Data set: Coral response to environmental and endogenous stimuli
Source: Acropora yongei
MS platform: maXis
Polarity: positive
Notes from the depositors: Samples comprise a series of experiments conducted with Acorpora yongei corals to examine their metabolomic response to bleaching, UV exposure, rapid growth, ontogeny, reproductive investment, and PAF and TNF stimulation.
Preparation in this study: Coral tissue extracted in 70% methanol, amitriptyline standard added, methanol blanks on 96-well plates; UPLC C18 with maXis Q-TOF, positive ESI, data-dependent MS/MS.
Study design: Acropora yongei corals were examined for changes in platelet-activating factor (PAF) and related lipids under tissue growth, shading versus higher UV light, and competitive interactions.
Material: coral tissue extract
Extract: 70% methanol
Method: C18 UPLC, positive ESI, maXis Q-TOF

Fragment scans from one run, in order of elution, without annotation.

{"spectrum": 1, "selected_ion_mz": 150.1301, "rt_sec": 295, "m_z": [86.0419,93.0719,94.0800,95.0748,102.0322,105.0495,105.0760,106.0668,107.0736,108.0755,116.9297,117.0561,118.0616,118.9304,119.0704,120.0792,121.0909,122.0913,134.0977,134.1352,135.1046,136.1068,136.8944,136.9783,137.1111,138.9489,148.1178,150.1282], "intensity": [2,5,3,4,3,3,5,4,5,4,8,5,4,3,5,15,3,5,45,4,100,21,3,4,4,4,4,28]}

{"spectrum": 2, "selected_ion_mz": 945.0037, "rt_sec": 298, "m_z": [91.0527,300.0784,454.2324,556.0355,565.2289,666.4934,704.0522,747.8505,755.6753,756.8192,761.0352,779.8552,785.0603,799.9911,810.6879,826.6487,837.1646,844.6381,847.6484,859.6381,860.6712,862.6808,876.8138,905.9692,911.6869,944.9951], "intensity": [49,24,32,33,46,31,52,32,33,62,51,37,15,17,25,30,42,58,29,47,27,23,36,39,41,100]}

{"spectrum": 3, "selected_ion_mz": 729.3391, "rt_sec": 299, "m_z": [157.0527,179.1409,265.1431,363.0839,390.1397,399.1577,422.1268,442.1742,473.2558,493.1605,519.8250,521.1871,521.8143,528.7931,571.1874,574.2355,576.2115,585.2277,593.2567,601.8139,603.2262,603.3122,604.2255,606.2502,614.7078,621.7294,624.7750,626.9956,658.9214,680.7234,690.7765,709.4435,710.2707,711.3150,712.3184,727.4573], "intensity": [14,14,20,11,12,17,13,11,10,12,14,18,17,13,10,11,15,12,12,11,100,11,43,13,11,11,15,11,11,14,12,21,12,15,13,19]}

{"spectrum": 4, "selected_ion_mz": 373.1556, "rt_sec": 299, "m_z": [119.0170,140.9593,147.0248,149.0248,150.0470,170.9968,194.0519,207.1288,216.0679,218.9532,219.0209,220.1061,222.0680,223.0723,224.0804,225.0616,228.0511,231.0791,265.0556,275.0894,279.0447,283.1197,283.9095,288.8941,292.1292,293.0552,294.0415,304.2852,312.9204,316.1677,318.9019,319.0547,331.2231,335.0116,339.8995,369.8747], "intensity": [18,13,13,15,19,15,13,15,21,14,16,14,19,100,14,16,19,23,15,16,13,14,14,16,20,14,14,13,14,17,20,17,15,13,19,18]}

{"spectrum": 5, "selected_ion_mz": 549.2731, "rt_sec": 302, "m_z": [95.0475,110.0707,156.0393,174.0159,187.1394,201.0334,213.1612,227.0634,229.1916,239.1035,242.0515,259.0728,275.0689,277.0912,305.1468,350.8469,358.1252,358.9186,367.8451,380.8868,385.1961,388.8436,391.2018,407.0010,411.7847,439.5376,442.5342,459.2002,465.8600,474.1178,478.8269,517.3279,522.3282,541.8192,547.2635,549.2662], "intensity": [5,4,4,6,4,6,5,4,4,5,4,5,4,4,4,4,7,5,4,4,5,3,5,4,6,5,5,3,5,5,4,3,5,3,4,100]}

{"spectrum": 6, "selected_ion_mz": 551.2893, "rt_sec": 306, "m_z": [127.0378,184.0811,209.0639,233.0887,236.1585,320.8277,327.0746,331.0998,359.1375,373.0277,373.1469,376.2210,385.4722,389.2245,405.9820,413.1713,416.8485,419.0619,431.9685,433.8485,434.8564,441.1669,443.1794,454.7885,454.8989,487.0668,489.1201,497.1058,514.8641,515.1712,517.7628,535.2520,548.2540,549.2700,549.4153,551.2826], "intensity": [5,5,3,4,4,5,5,5,4,4,4,4,4,4,4,4,6,4,5,4,3,3,4,4,4,5,3,3,4,4,4,4,6,10,3,100]}

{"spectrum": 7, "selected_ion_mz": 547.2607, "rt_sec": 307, "m_z": [104.1132,145.1079,156.0394,157.1052,213.1671,233.0280,267.0782,271.0772,275.0433,311.0646,313.1319,336.8502,342.8929,355.0420,357.0360,358.1247,359.1339,368.1278,378.8506,384.9839,385.1987,401.0767,405.2995,425.9999,426.8013,437.0171,438.8746,440.8075,442.7899,444.4498,452.2921,457.8069,464.8213,498.8734,529.1275,532.2634], "intensity": [55,48,60,36,74,59,61,40,53,56,43,37,37,61,74,49,100,50,61,50,46,44,48,42,43,47,39,65,51,39,52,59,38,43,36,38]}

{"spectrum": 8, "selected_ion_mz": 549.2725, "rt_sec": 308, "m_z": [115.9598,158.9966,175.9561,185.0977,188.9817,197.0772,201.0645,203.0589,259.0794,275.0762,321.1913,330.8900,342.8854,358.1204,358.1800,359.1172,359.1432,361.2109,366.8724,385.2181,386.2422,387.2162,390.0965,405.3205,414.9814,424.8322,450.8287,453.7873,455.7863,479.8421,484.2860,490.9526,515.9347,516.3145,547.2509,549.2692], "intensity": [16,8,10,9,9,8,11,9,8,10,8,9,11,12,10,9,13,11,8,8,9,8,6,9,11,11,7,9,11,10,10,16,9,7,27,100]}

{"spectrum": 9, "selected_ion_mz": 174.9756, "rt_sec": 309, "m_z": [88.9532,95.0475,98.9736,120.9560,122.9488,123.9567,124.0432,124.9736,125.0181,128.9539,133.9778,136.9456,138.9520,140.9596,141.0255,141.1154,142.9845,147.0466,148.1079,150.9504,154.9598,156.0418,156.9634,157.9574,158.9696,168.9704,170.9708,172.9674,174.9746], "intensity": [17,11,17,40,42,6,6,15,18,21,15,12,100,50,15,5,15,12,18,5,18,20,43,15,64,17,16,14,88]}

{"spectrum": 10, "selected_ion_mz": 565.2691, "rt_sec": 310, "m_z": [104.1172,130.9982,145.0288,153.0507,161.1293,185.0426,186.0467,201.0370,213.1613,275.0169,275.0764,276.9345,296.9565,305.1192,331.1002,353.8506,357.1188,358.1249,358.1651,360.1226,388.3221,402.9043,409.1481,411.1633,413.1754,439.1587,439.2787,440.1647,441.1718,442.8025,450.2756,453.1730,480.7845,547.2390,550.2647,565.2656], "intensity": [5,5,4,4,4,6,4,6,5,4,5,4,7,5,7,4,5,5,5,5,5,5,7,5,4,100,8,25,23,4,4,4,4,5,4,13]}

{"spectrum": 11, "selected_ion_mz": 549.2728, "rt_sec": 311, "m_z": [104.0685,104.1071,105.1086,111.9643,115.9562,133.9761,134.9986,140.1454,174.8597,247.9828,267.1010,277.9588,283.1188,333.0295,337.8811,354.8546,362.1573,389.0754,401.8543,408.1141,411.3772,432.8460,439.1583,442.4843,446.7704,456.8494,466.8015,475.7750,476.8178,476.8521,498.9758,512.3610,539.3394,547.2600,547.3369,549.2659], "intensity": [11,8,11,8,7,10,12,12,12,10,9,8,11,7,11,9,8,10,9,13,12,12,9,11,8,11,9,8,9,10,9,9,13,9,12,100]}

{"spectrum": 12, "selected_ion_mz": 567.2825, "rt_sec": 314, "m_z": [114.0207,126.0284,181.0856,185.0420,186.0523,187.0308,201.0369,205.0863,206.0936,216.0800,225.0798,228.0605,275.0766,281.0634,347.2353,354.1205,358.1299,360.4062,377.1794,408.8144,408.8466,413.8800,415.1589,427.1554,430.1794,439.1550,441.1755,442.1805,443.1989,444.4586,463.4926,528.8031,534.3459,549.2521,550.2537,567.2780], "intensity": [5,5,6,10,4,5,7,6,4,7,5,5,5,5,5,6,5,7,4,5,5,5,5,5,8,5,100,33,5,5,5,5,5,10,5,12]}

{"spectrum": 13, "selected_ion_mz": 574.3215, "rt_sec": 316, "m_z": [98.9360,103.0397,104.1077,124.9982,184.0740,184.9246,185.0714,238.0893,258.1055,263.0960,295.1143,306.8948,311.1524,312.1221,314.9165,353.1547,389.2247,399.8422,412.3871,418.1897,424.2889,425.3431,430.2016,430.2580,431.1956,434.8399,448.2091,449.2156,461.8655,470.0881,474.8509,489.2744,501.8250,515.2725,540.3135,540.4400], "intensity": [7,11,46,8,100,7,8,12,14,7,9,9,8,11,7,7,8,8,8,7,8,7,11,10,9,7,43,12,8,7,7,9,7,13,22,7]}

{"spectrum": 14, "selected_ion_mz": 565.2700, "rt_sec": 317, "m_z": [104.1071,184.0353,185.0411,201.0364,215.1418,258.0843,268.0907,275.0737,289.1007,306.1700,331.1007,333.1131,345.1299,346.1141,358.1147,369.8138,389.1420,396.8637,399.1352,401.1446,438.0621,441.1770,442.2468,443.2494,444.3451,445.3693,457.0154,471.1156,482.2741,497.2303,498.9314,522.8154,547.2532,549.2767,550.2788,550.3302], "intensity": [19,15,17,18,18,17,19,31,20,18,100,16,16,17,16,17,28,19,16,20,25,19,69,37,18,18,15,19,15,17,15,15,16,30,36,23]}

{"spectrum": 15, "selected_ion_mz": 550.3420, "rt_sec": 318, "m_z": [104.1084,115.9581,132.1017,133.1022,155.0342,194.9292,227.1446,228.0513,236.1555,245.0644,252.1497,321.9767,334.1855,341.0934,368.8958,374.2166,376.0051,380.8172,414.8966,422.1845,430.4933,430.8403,431.4229,451.4825,471.3273,479.8905,481.4569,485.9696,488.7727,511.0241,515.2708,515.3024,520.4836,534.3431,539.0715,550.3363], "intensity": [59,14,40,13,9,10,8,9,9,9,13,12,12,18,11,11,13,10,11,15,15,10,15,15,14,9,10,11,8,12,8,8,10,22,8,100]}

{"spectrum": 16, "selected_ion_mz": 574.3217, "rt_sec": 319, "m_z": [86.9896,104.1078,107.9617,132.0779,136.0527,139.0285,175.1625,184.0735,201.9997,256.0962,258.0945,260.9536,281.0665,281.1098,299.1210,308.8572,334.1090,366.0878,367.1812,373.8816,375.2952,389.8460,403.0001,403.2079,424.8465,431.7907,442.8067,460.5234,485.3423,490.2873,506.7589,513.2352,536.1180,538.2860,545.2715,560.3617], "intensity": [20,51,14,16,15,12,12,100,16,17,21,17,20,16,15,14,20,20,20,17,17,19,15,13,14,18,17,19,18,15,16,13,13,16,15,19]}

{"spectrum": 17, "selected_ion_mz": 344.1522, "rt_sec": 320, "m_z": [91.0414,92.0620,111.0208,112.9931,120.0245,129.0104,147.0291,149.0346,156.0366,157.0354,157.0728,167.0384,173.0250,176.0328,179.0158,182.0321,183.0484,187.0171,191.1009,201.0105,201.0335,219.0502,228.0565,229.0712,254.1169,255.8128,263.1236,278.0451,279.0436,284.8930,289.1415,293.0529,307.1657,311.0652,327.9030,344.1487], "intensity": [18,21,18,18,21,19,45,19,71,21,19,19,18,22,19,19,19,20,49,36,19,42,62,21,28,19,100,22,31,18,39,63,31,53,18,67]}

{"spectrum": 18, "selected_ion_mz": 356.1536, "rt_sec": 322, "m_z": [105.0707,109.0990,112.9908,119.0850,121.1017,127.0355,131.0029,133.1044,147.0317,156.0361,158.9951,161.0130,177.0057,182.0329,191.0293,194.0957,201.0108,218.0912,219.0213,219.0509,227.0364,228.0582,233.0345,237.0628,261.0287,275.1230,276.1252,279.0490,293.0535,311.0675,313.1476,314.1547,331.0662,331.1527,339.0576,356.1514], "intensity": [13,13,9,13,9,11,22,12,25,50,27,9,11,12,15,41,11,8,11,13,9,39,10,21,15,100,16,9,31,23,21,11,9,9,12,33]}

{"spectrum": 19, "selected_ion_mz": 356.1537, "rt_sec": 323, "m_z": [91.0527,102.0260,119.0884,147.0311,156.0372,158.9962,161.1319,174.0396,177.0038,182.0308,184.9705,192.1880,201.1254,203.0290,210.0232,212.0702,219.0162,219.0583,220.0560,220.9356,228.0566,230.0512,237.0567,266.1130,275.1235,293.0530,294.8959,295.0492,296.0859,307.9904,311.0656,312.9139,313.1510,333.8907,347.1477,356.1485], "intensity": [21,21,17,66,63,34,17,17,16,16,17,16,18,19,19,16,16,30,18,23,72,16,18,17,100,22,24,26,17,17,32,43,36,18,18,75]}

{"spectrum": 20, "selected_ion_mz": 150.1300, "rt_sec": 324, "m_z": [91.0679,93.0673,94.0606,103.0538,104.0471,106.0635,107.0773,115.0535,118.0670,119.0735,120.0818,121.0873,122.0862,133.0867,134.0963,134.9431,135.1046,136.1065,137.1053,139.0895,150.1277], "intensity": [4,2,3,3,4,3,3,9,5,3,22,7,3,3,48,3,100,20,4,3,17]}

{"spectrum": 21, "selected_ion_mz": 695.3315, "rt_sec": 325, "m_z": [131.0027,133.9807,135.0078,144.0598,269.1670,277.1762,365.1896,389.3383,433.2020,436.1479,460.8821,465.8215,466.3714,469.3201,478.8401,495.7711,504.3647,520.5333,533.2693,542.7787,552.9475,554.7835,562.7857,568.8261,571.7205,572.6916,576.6801,586.2202,603.3286,660.7365,665.2715,674.9207,675.7482,690.4996,695.3221], "intensity": [12,16,12,9,12,15,15,14,9,22,12,14,13,13,8,10,10,14,12,12,14,9,17,14,10,8,13,6,10,12,8,13,9,5,100]}

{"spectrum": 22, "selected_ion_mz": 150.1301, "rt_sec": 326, "m_z": [91.0526,103.0537,105.0635,108.0650,118.0611,118.0830,120.0816,121.0859,123.1028,134.0013,134.0965,134.8458,135.1048,136.0665,136.1094,138.0890,139.0894,150.1297], "intensity": [3,3,3,3,3,3,34,8,2,3,43,2,100,3,18,3,2,17]}

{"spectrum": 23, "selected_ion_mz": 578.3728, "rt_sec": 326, "m_z": [104.1072,127.0321,132.1013,133.1043,158.9664,177.0056,178.1071,181.1200,184.0741,204.0468,215.1444,306.1521,356.1449,362.0053,372.0324,377.1437,394.0526,397.2432,400.0923,406.9886,415.8531,434.9222,436.2472,437.7699,450.3130,467.8290,468.2596,511.5722,560.3608,560.4248,561.3600,562.3675,575.2775,576.2979,576.3599,578.3654], "intensity": [49,6,18,10,8,5,13,6,24,5,5,6,8,6,6,5,6,6,6,6,6,6,6,7,5,5,5,6,55,7,23,19,20,12,8,100]}

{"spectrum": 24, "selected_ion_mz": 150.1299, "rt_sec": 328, "m_z": [91.0525,92.0500,94.0677,100.9553,103.0537,105.0554,106.0645,107.0723,108.0774,114.9169,115.0523,117.0580,119.0713,120.0811,121.0745,122.1002,133.0916,134.0961,135.1046,136.1080,137.0410,137.1155,140.9545,141.9107,142.1360,150.1269], "intensity": [3,3,3,3,3,3,6,12,2,5,3,3,3,24,3,2,3,31,100,13,3,3,3,2,3,12]}

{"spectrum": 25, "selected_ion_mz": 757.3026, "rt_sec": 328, "m_z": [231.0210,237.0246,245.1451,277.0501,279.0495,291.0426,293.0480,311.0682,321.0529,322.0495,335.0698,339.0590,340.0645,376.4330,378.1758,381.0641,399.0734,418.0965,437.0991,453.1005,455.1078,456.1040,466.8698,473.1221,551.2776,563.2197,566.4360,606.6765,637.4136,686.9789,695.3262,697.8294,711.2723,711.3040,712.3055,713.3180], "intensity": [9,9,9,9,11,15,10,16,56,16,9,35,9,9,9,18,10,8,13,8,100,29,9,13,10,9,8,8,10,10,12,9,21,16,12,15]}

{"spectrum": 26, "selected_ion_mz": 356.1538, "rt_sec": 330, "m_z": [91.0585,111.0208,119.0857,147.0273,156.0392,158.9917,161.1420,184.0947,185.0951,191.0210,191.0404,194.0906,203.1048,209.1071,228.0572,229.0562,230.0542,230.1659,237.0613,267.8952,275.1247,276.1262,293.0547,295.1963,299.9063,301.8878,303.1409,307.8875,310.8821,312.0654,312.0939,313.1488,316.9008,321.0509,331.2169,341.0932], "intensity": [22,21,38,43,94,20,22,24,20,28,22,35,26,21,22,20,21,22,21,22,100,38,49,32,20,20,23,25,23,33,20,34,21,20,44,22]}

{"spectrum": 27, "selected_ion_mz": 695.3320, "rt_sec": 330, "m_z": [88.9814,104.1050,158.9666,165.1250,171.1167,185.0355,262.0897,324.1694,351.0074,370.0625,390.0810,477.2520,484.7944,494.8004,511.8025,529.8190,531.2126,533.8027,535.2843,537.1830,537.2153,558.7846,563.3053,572.7679,575.8537,581.8773,598.8544,609.7544,609.8183,610.9492,614.7230,648.2172,648.9825,662.3593,678.2546,695.3270], "intensity": [5,12,11,12,9,15,10,11,14,14,13,10,15,11,10,5,5,10,12,11,11,6,7,10,11,15,9,8,6,12,11,6,12,11,12,100]}

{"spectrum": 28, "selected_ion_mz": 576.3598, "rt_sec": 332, "m_z": [104.1078,105.1146,106.0697,107.0867,132.1029,133.0081,184.0703,192.1411,219.0593,222.1037,231.0121,253.1586,297.1348,339.2578,357.1682,357.6605,371.9906,377.1944,378.8234,394.8159,399.8460,411.1027,425.1377,427.8051,441.9652,446.8024,453.3127,467.0852,478.8381,501.2722,506.9873,511.0598,518.0933,560.3566,572.1536,576.3529], "intensity": [57,6,6,8,20,7,7,7,7,7,6,6,6,7,6,9,6,6,8,8,8,7,7,6,6,6,9,7,9,6,6,6,8,26,6,100]}

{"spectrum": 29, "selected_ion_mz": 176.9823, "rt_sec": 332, "m_z": [101.9476,110.0040,116.9311,117.8691,118.9216,120.9402,122.9498,124.9425,136.9331,138.9522,139.9546,140.9589,141.9488,143.9833,144.9593,146.1021,146.9670,150.9553,152.9533,155.9523,156.9456,156.9708,157.9755,158.9700,161.0990,168.9704,174.9775,174.9821,176.9803], "intensity": [21,14,18,6,14,13,41,16,15,51,14,63,11,15,17,21,13,21,10,18,17,30,19,100,9,12,30,10,80]}

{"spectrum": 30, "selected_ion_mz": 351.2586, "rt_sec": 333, "m_z": [91.0551,95.0863,105.0707,107.0858,115.0242,117.0700,119.0868,120.0877,121.1035,129.0723,131.0860,133.0356,133.1034,135.1178,145.0996,147.1175,149.0994,149.1303,159.1174,161.1342,163.1521,173.1352,175.0456,175.1479,185.1315,189.1733,199.1487,211.0447,214.9258,217.0561,231.1771,241.1938,242.2006,259.2070,299.1905,302.8603], "intensity": [28,42,100,26,19,42,89,29,21,19,36,20,20,75,24,91,30,28,51,54,17,43,21,30,42,19,26,24,17,26,21,36,20,27,33,19]}

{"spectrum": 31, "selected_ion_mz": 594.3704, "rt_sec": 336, "m_z": [104.1071,107.9657,132.1019,176.0937,178.0955,184.0728,195.0317,250.1226,293.1470,294.1499,306.1559,307.1617,308.1627,308.8813,325.1515,333.1938,333.2786,346.1871,347.1912,372.2041,387.2289,391.8512,401.2914,402.2169,406.1940,406.3016,468.2587,469.2618,470.2652,477.0905,484.0359,485.2657,495.2274,522.7963,576.3524,594.3659], "intensity": [39,12,41,30,11,21,13,17,48,13,100,26,10,11,12,10,17,61,20,12,49,10,11,13,12,13,97,37,14,13,11,11,11,14,17,14]}

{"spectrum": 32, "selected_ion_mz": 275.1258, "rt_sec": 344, "m_z": [91.0545,98.9749,105.0676,109.0244,111.0206,117.0214,119.0207,123.0189,124.9958,126.0281,128.0266,129.0193,131.0032,138.0258,139.0307,147.0303,149.0132,152.0255,156.0340,157.0776,158.9313,167.0291,174.8937,177.0079,183.0267,184.9568,185.0164,188.9213,188.9995,197.0854,198.9169,203.0199,209.0320,215.1123,233.0359,234.9303], "intensity": [17,19,16,16,16,18,17,17,15,15,18,15,100,35,17,34,79,15,61,16,15,22,15,38,17,16,16,26,17,17,15,25,17,15,25,20]}

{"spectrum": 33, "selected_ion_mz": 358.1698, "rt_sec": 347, "m_z": [131.0028,147.0272,149.0089,156.0357,158.0355,158.9975,161.1333,167.0269,170.9987,173.0107,191.0401,196.1111,203.0199,205.1176,217.0400,219.0515,228.0581,232.1112,233.0301,237.0631,238.0398,240.1169,251.0413,261.0273,269.1382,277.1391,293.0557,293.1479,299.8991,311.0666,316.1286,317.1753,332.1907,335.1913,349.1601,358.1654], "intensity": [16,27,16,60,15,16,14,10,24,15,20,29,12,19,12,41,40,10,16,29,12,10,11,10,10,100,54,11,11,84,10,13,10,20,16,68]}

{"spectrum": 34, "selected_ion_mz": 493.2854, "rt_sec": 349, "m_z": [105.0718,117.0704,127.1163,131.0836,133.1010,153.0679,156.0368,159.1171,161.1285,165.0176,169.0997,173.0773,183.1184,184.0747,185.0777,197.1331,213.0450,237.2205,240.1140,241.1866,249.1719,253.0731,267.1008,311.2606,315.1600,331.2340,332.1292,333.2459,375.1832,377.1711,378.8504,389.2719,405.2609,406.2611,407.2625,433.2574], "intensity": [12,27,13,23,16,12,13,25,19,12,11,11,12,47,11,12,12,14,12,13,12,11,11,12,12,15,12,18,15,12,13,12,100,24,17,11]}

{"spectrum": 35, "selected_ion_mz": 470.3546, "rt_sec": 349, "m_z": [119.0844,123.1162,125.0960,144.1014,162.1110,162.8491,163.1159,173.1349,197.1275,218.1419,219.1417,225.0825,236.1496,236.8011,237.1530,238.1674,251.0541,284.2550,292.1404,293.0527,295.0663,310.8609,316.1748,332.2127,366.8763,373.8160,382.8702,383.0883,392.8805,413.1024,421.0808,433.1108,452.3383,453.3338,454.3493,470.3507], "intensity": [4,4,4,7,4,4,4,3,4,4,4,3,100,4,18,4,3,5,5,4,5,3,4,4,4,5,4,4,4,4,3,3,15,5,3,28]}

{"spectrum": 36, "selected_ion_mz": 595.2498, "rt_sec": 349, "m_z": [89.1053,104.1091,105.0697,146.9886,158.9961,173.0160,203.0277,204.0214,217.0387,219.0177,237.0310,266.1584,275.0421,276.0389,293.0520,294.0594,294.0928,311.0630,312.0708,313.1472,315.1648,316.1607,326.9054,331.1586,333.2873,371.2176,389.2008,389.3029,415.1679,420.8032,435.5122,449.7941,469.2019,496.1832,550.9789,551.2460], "intensity": [21,17,20,23,27,18,17,18,35,21,18,21,65,17,100,33,22,27,35,36,56,17,25,26,17,18,19,17,20,20,17,18,37,19,22,18]}

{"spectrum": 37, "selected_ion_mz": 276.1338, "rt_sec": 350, "m_z": [93.0700,97.0285,98.9746,105.0669,109.0958,112.0338,112.9903,118.0272,119.0172,119.0875,131.0020,137.0970,138.0265,140.9870,143.0023,147.0316,148.0305,149.0124,153.0064,156.0366,157.0376,158.0370,158.9950,177.0100,185.0094,191.0245,194.0931,198.9100,203.0208,205.0396,212.9173,214.9218,217.0402,219.0217,227.0230,233.0337], "intensity": [10,32,10,16,12,9,23,18,21,21,100,12,13,11,11,34,9,80,11,100,9,14,19,22,10,20,12,9,25,9,13,10,23,13,20,18]}

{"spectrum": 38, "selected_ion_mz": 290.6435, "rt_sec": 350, "m_z": [95.0845,104.1083,107.0846,112.9905,123.0213,125.0012,131.0919,136.9350,139.0294,141.8208,154.9424,162.9449,166.0612,166.1675,166.2112,173.1324,177.0482,180.9585,182.0240,184.0739,185.0739,192.9600,198.9738,208.0059,210.9693,214.9179,217.0803,222.0193,224.0984,228.9751,236.9792,240.0325,240.1010,242.0783,253.1066,258.0448], "intensity": [13,50,14,46,11,14,8,22,16,9,14,21,15,9,10,14,15,26,10,100,16,20,22,12,11,12,9,14,14,14,14,12,36,12,12,14]}

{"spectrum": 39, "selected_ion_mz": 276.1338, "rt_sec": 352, "m_z": [104.1075,105.0707,112.9911,124.0298,124.9981,126.9695,131.0003,134.9476,139.0285,144.9952,147.0296,156.0342,157.0203,158.9951,162.9460,166.0828,167.0228,168.0971,171.0801,181.0184,183.0295,184.0744,186.0140,192.9537,209.0897,211.9571,221.9257,236.1828,236.9083,240.0346,249.0906,250.9468,252.9464,258.1032,260.9374,265.1399], "intensity": [18,19,62,19,17,16,100,17,18,16,22,57,16,19,46,20,18,18,19,18,17,55,18,19,19,17,21,16,20,19,17,19,29,17,19,17]}

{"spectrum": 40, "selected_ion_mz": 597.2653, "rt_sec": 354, "m_z": [112.9892,143.0106,158.9950,173.0174,177.0050,199.0286,219.0196,237.0257,238.9897,275.0453,276.0465,291.0427,293.0548,294.0569,311.0727,312.0676,313.0639,315.1650,316.1641,317.1700,327.1393,332.1256,333.1721,379.1836,389.2076,390.2262,413.1914,422.6545,453.0414,462.8537,470.8691,482.2166,551.2538,552.2534,553.2646,586.9093], "intensity": [11,11,36,11,27,17,28,18,11,64,20,11,99,20,32,15,12,100,32,22,14,12,19,17,15,12,12,12,15,11,12,14,51,14,14,12]}
